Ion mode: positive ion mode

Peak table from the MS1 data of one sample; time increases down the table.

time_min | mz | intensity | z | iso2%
5.62 | 112.012 | 2.9e1 | - | -
5.62 | 139.988 | 1.0e1 | - | -
5.64 | 126.961 | 1.0e1 | - | -
5.67 | 720.217 | 2.6e1 | - | -
5.67 | 145.929 | 2.2e1 | - | -
5.67 | 802.226 | 6.8e1 | 1 | -
5.67 | 171.995 | 2.1e1 | - | -
5.69 | 143.959 | 1.2e1 | - | -
5.70 | 567.158 | 3.9e1 | - | -
5.70 | 209.075 | 8.1e0 | - | -
5.72 | 100.507 | 1.5e1 | - | -
5.73 | 691.218 | 4.9e1 | - | -
5.73 | 771.204 | 2.8e1 | 1 | -
5.73 | 773.242 | 1.9e1 | - | -
5.74 | 112.972 | 1.0e1 | - | -
5.75 | 156.977 | 1.2e1 | - | -
5.76 | 184.986 | 1.0e1 | - | -
5.76 | 139.986 | 9.1e0 | - | -
5.76 | 149.953 | 9.1e0 | - | -
5.78 | 213.143 | 3.6e1 | - | -
5.78 | 171.993 | 1.4e1 | - | -
5.78 | 169.971 | 1.3e1 | - | -
5.78 | 331.079 | 1.2e1 | - | -
5.79 | 186.957 | 5.2e1 | - | -
5.79 | 412.031 | 1.7e1 | - | -
5.79 | 143.960 | 1.2e1 | - | -
5.81 | 579.134 | 5.7e1 | - | -
5.84 | 141.958 | 4.0e1 | - | -
5.89 | 112.011 | 2.3e1 | - | -
5.90 | 329.985 | 2.3e1 | - | -
5.91 | 237.952 | 4.8e1 | - | -
5.91 | 140.951 | 8.1e0 | - | -
5.92 | 233.982 | 1.4e1 | - | -
5.92 | 139.983 | 9.1e0 | - | -
5.93 | 237.956 | 3.3e1 | - | -
5.94 | 689.198 | 1.3e1 | - | -
5.95 | 358.142 | 2.1e1 | - | -
5.95 | 340.123 | 1.5e1 | - | -
5.95 | 184.976 | 1.3e1 | - | -
5.95 | 801.195 | 9.1e0 | - | -
5.97 | 237.949 | 1.1e1 | - | -
5.98 | 145.928 | 1.9e1 | - | -
5.99 | 111.981 | 2.2e1 | - | -
6.00 | 128.951 | 5.8e1 | - | -
6.00 | 687.186 | 1.4e1 | - | -
6.02 | 169.974 | 1.3e1 | - | -
6.03 | 186.951 | 4.6e1 | - | -
6.03 | 112.956 | 2.1e1 | - | -
6.03 | 114.971 | 1.5e1 | - | -
6.04 | 156.968 | 1.7e1 | - | -
6.05 | 699.181 | 6.1e1 | 1 | -
6.05 | 111.512 | 1.1e1 | - | -
6.05 | 130.004 | 8.1e0 | - | -
6.06 | 143.963 | 2.3e1 | - | -
6.06 | 145.928 | 1.6e1 | - | -
6.07 | 353.085 | 1.9e1 | - | -
6.10 | 115.966 | 1.5e1 | - | -
6.11 | 117.955 | 1.1e1 | - | -
6.11 | 890.337 | 8.1e0 | - | -
6.12 | 171.990 | 1.2e1 | - | -
6.13 | 689.196 | 6.4e1 | - | -
6.13 | 111.984 | 2.4e1 | - | -
6.13 | 114.967 | 1.3e1 | - | -
6.13 | 143.956 | 1.3e1 | - | -
6.15 | 130.008 | 8.1e0 | - | -
6.16 | 112.014 | 3.1e1 | - | -
6.16 | 169.979 | 1.8e1 | - | -
6.17 | 157.999 | 2.3e1 | - | -
6.17 | 159.964 | 1.5e1 | - | -
6.19 | 141.956 | 3.8e1 | - | -
6.20 | 126.960 | 8.1e0 | - | -
6.21 | 111.980 | 2.6e1 | - | -
6.21 | 110.016 | 2.1e1 | - | -
6.25 | 115.964 | 2.1e1 | - | -
6.25 | 117.932 | 1.2e1 | - | -
6.25 | 182.991 | 9.3e0 | - | -
6.26 | 141.959 | 3.6e1 | - | -
6.27 | 156.965 | 1.1e1 | - | -
6.30 | 186.955 | 5.2e1 | - | -
6.31 | 399.198 | 4.1e1 | - | -
6.32 | 179.143 | 3.0e1 | - | -
6.32 | 111.518 | 1.0e1 | - | -
6.33 | 430.126 | 4.9e1 | - | -
6.33 | 161.129 | 1.7e1 | - | -
6.33 | 145.924 | 1.6e1 | - | -
6.33 | 158.001 | 1.5e1 | - | -
6.33 | 115.969 | 1.7e1 | - | -
6.33 | 157.085 | 9.1e0 | - | -
6.34 | 115.958 | 1.8e1 | - | -
6.35 | 141.955 | 3.2e1 | - | -
6.35 | 171.989 | 1.2e1 | - | -
6.35 | 117.960 | 8.1e0 | - | -
6.36 | 145.932 | 1.9e1 | - | -
6.37 | 139.988 | 1.5e1 | - | -
6.39 | 442.264 | 1.7e1 | - | -
6.39 | 112.514 | 8.1e0 | - | -
6.40 | 139.984 | 1.4e1 | - | -
6.40 | 130.007 | 1.4e1 | - | -
6.40 | 117.940 | 8.7e0 | - | -
6.45 | 128.949 | 6.8e1 | - | -
6.45 | 141.959 | 4.6e1 | - | -
6.45 | 111.981 | 3.1e1 | - | -
6.45 | 169.978 | 1.8e1 | - | -
6.46 | 114.969 | 1.7e1 | - | -
6.47 | 419.089 | 2.0e1 | - | -
6.48 | 156.965 | 1.3e1 | - | -
6.48 | 117.933 | 1.2e1 | - | -
6.49 | 158.000 | 1.7e1 | - | -
6.49 | 129.953 | 8.1e0 | - | -
6.49 | 117.959 | 9.1e0 | - | -
6.50 | 154.985 | 1.6e1 | - | -
6.51 | 149.951 | 8.1e0 | - | -
6.54 | 171.987 | 1.2e1 | - | -
6.56 | 114.971 | 1.5e1 | - | -
6.58 | 258.892 | 1.3e1 | - | -
6.58 | 111.518 | 9.1e0 | - | -
6.59 | 115.964 | 2.1e1 | - | -
6.59 | 169.972 | 1.8e1 | - | -
6.60 | 186.954 | 4.9e1 | - | -
6.61 | 141.956 | 3.5e1 | - | -
6.61 | 149.954 | 1.1e1 | - | -
6.63 | 159.961 | 1.8e1 | - | -
6.64 | 186.958 | 4.9e1 | - | -
6.65 | 143.953 | 1.3e1 | - | -
6.66 | 110.014 | 1.6e1 | - | -
6.67 | 141.958 | 4.4e1 | - | -
6.67 | 112.013 | 3.3e1 | - | -
6.70 | 112.957 | 1.7e1 | - | -
6.70 | 145.927 | 1.6e1 | - | -
6.71 | 158.001 | 2.0e1 | - | -
6.72 | 156.966 | 1.9e1 | - | -
6.73 | 143.956 | 1.1e1 | - | -
6.76 | 171.989 | 2.4e1 | - | -
6.76 | 117.930 | 9.1e0 | - | -
6.77 | 208.945 | 9.1e0 | - | -
6.79 | 130.962 | 5.9e1 | - | -
6.79 | 111.982 | 2.6e1 | - | -
6.82 | 145.930 | 2.7e1 | - | -
6.82 | 158.000 | 1.8e1 | - | -
6.82 | 111.516 | 9.7e0 | - | -
6.83 | 142.959 | 1.0e1 | - | -
6.84 | 157.080 | 8.1e0 | - | -
6.84 | 113.010 | 8.0e0 | - | -
6.85 | 129.954 | 7.9e0 | - | -
6.86 | 169.975 | 1.5e1 | - | -
6.88 | 159.960 | 1.6e1 | - | -
6.88 | 115.961 | 1.4e1 | - | -
6.89 | 157.996 | 1.4e1 | - | -
6.90 | 110.015 | 3.3e1 | - | -
6.90 | 139.985 | 1.0e1 | - | -
6.91 | 141.958 | 4.1e1 | - | -
6.92 | 117.930 | 8.1e0 | - | -
6.94 | 117.956 | 8.0e0 | - | -
6.95 | 171.993 | 1.4e1 | - | -
6.95 | 154.999 | 8.2e0 | - | -
6.96 | 158.003 | 2.2e1 | - | -
6.96 | 111.517 | 9.1e0 | - | -
6.97 | 141.960 | 4.5e1 | - | -
6.97 | 112.958 | 2.0e1 | - | -
6.99 | 169.972 | 1.7e1 | - | -
7.02 | 497.133 | 1.4e1 | - | -
7.03 | 159.967 | 1.9e1 | - | -
7.03 | 114.966 | 1.2e1 | - | -
7.04 | 100.506 | 2.1e1 | - | -
7.08 | 117.960 | 1.1e1 | - | -
7.09 | 141.957 | 4.5e1 | - | -
7.12 | 111.985 | 2.8e1 | - | -
7.12 | 145.935 | 1.9e1 | - | -
7.12 | 169.976 | 1.3e1 | - | -
7.14 | 294.214 | 3.4e1 | - | -
7.14 | 133.095 | 1.0e1 | - | -
7.15 | 195.133 | 5.3e1 | - | -
7.15 | 276.196 | 4.2e1 | - | -
7.15 | 383.153 | 3.9e1 | - | -
7.15 | 266.064 | 3.6e1 | - | -
7.15 | 710.357 | 5.3e1 | - | -
7.15 | 360.267 | 2.1e1 | - | -
7.16 | 365.129 | 2.7e1 | - | -
7.16 | 110.015 | 1.9e1 | - | -
7.16 | 149.126 | 1.8e1 | - | -
7.16 | 139.989 | 1.6e1 | - | -
7.17 | 159.113 | 1.4e1 | - | -
7.18 | 111.514 | 1.0e1 | - | -
7.19 | 157.088 | 8.9e0 | - | -
7.20 | 383.147 | 3.2e1 | - | -
7.20 | 158.002 | 2.2e1 | - | -
7.20 | 114.971 | 1.2e1 | - | -
7.24 | 100.507 | 2.0e1 | - | -
7.25 | 186.954 | 5.7e1 | - | -
7.26 | 139.984 | 2.0e1 | - | -
7.28 | 527.153 | 6.2e1 | - | -
7.28 | 141.956 | 4.5e1 | - | -
7.28 | 169.971 | 1.4e1 | - | -
7.28 | 171.996 | 1.3e1 | - | -
7.28 | 114.967 | 1.2e1 | - | -
7.28 | 149.020 | 8.1e0 | - | -
7.29 | 331.086 | 9.1e0 | - | -
7.29 | 130.001 | 9.1e0 | - | -
7.29 | 149.949 | 8.1e0 | - | -
7.30 | 113.015 | 1.1e1 | - | -
